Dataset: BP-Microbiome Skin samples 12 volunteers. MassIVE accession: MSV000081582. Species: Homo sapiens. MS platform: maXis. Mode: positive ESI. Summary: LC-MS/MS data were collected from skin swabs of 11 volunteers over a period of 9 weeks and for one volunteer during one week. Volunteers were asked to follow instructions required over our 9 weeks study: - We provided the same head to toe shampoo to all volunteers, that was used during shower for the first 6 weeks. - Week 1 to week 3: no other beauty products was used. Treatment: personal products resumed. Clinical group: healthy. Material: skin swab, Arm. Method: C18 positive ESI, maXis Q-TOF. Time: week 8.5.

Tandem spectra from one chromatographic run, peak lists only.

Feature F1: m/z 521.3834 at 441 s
(117.0876,77%) (166.0901,48%) (177.1093,53%) (285.2820,58%) (305.7447,69%) (381.3216,52%) (415.8279,50%) (512.8641,100%)
(513.3724,100%) (515.3507,61%)

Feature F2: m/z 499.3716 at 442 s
(89.0583,56%) (177.1147,65%) (254.1610,47%) (265.1669,75%) (306.2557,51%) (395.2165,73%) (490.8571,100%) (497.3567,51%)
(497.3723,55%) (499.3737,57%)

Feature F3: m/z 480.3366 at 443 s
(87.0437,60%) (132.0737,52%) (178.1160,54%) (199.1234,94%) (232.1302,52%) (287.1673,58%) (352.7484,55%) (373.2166,100%)
(471.3111,67%) (480.3377,77%)

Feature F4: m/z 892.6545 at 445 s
(133.0863,17%) (177.1146,19%) (178.1215,18%) (183.1121,17%) (197.2320,19%) (221.1355,29%) (286.2824,19%) (461.3721,16%)
(637.3992,17%) (892.6542,100%)

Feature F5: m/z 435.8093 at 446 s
(161.0637,55%) (177.1109,57%) (188.0995,58%) (195.1372,48%) (270.2635,51%) (298.1762,52%) (372.3280,61%) (399.3329,100%)
(417.3395,90%) (418.3332,72%)

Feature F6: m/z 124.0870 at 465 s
(91.0296,31%) (124.0886,100%)

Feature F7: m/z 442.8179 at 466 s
(81.0719,57%) (89.0569,89%) (256.3069,58%) (265.1662,100%) (329.1906,64%) (335.4038,68%) (361.3355,59%) (432.3209,62%)
(432.3498,80%) (434.7989,58%)

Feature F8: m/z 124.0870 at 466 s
(123.0889,43%) (123.9616,40%) (124.0391,48%) (124.0866,100%)

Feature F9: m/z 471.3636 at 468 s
(143.0703,14%) (175.0149,15%) (184.8837,12%) (193.1619,12%) (195.1453,14%) (200.9530,12%) (212.9256,12%) (277.2162,15%)
(358.1984,12%) (471.3600,100%)

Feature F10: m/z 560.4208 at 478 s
(85.0980,16%) (101.0597,15%) (121.0988,17%) (150.1003,16%) (256.8229,15%) (275.1911,17%) (504.3283,16%) (557.4318,17%)
(558.3904,17%) (560.4223,100%)

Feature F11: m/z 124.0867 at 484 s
(121.9513,57%) (124.0882,100%)

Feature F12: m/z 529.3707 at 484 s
(100.1187,64%) (123.0397,82%) (142.9395,64%) (148.1364,100%) (175.1570,73%) (191.0679,67%) (243.0273,66%) (246.1363,67%)
(265.2473,100%) (383.3169,55%)
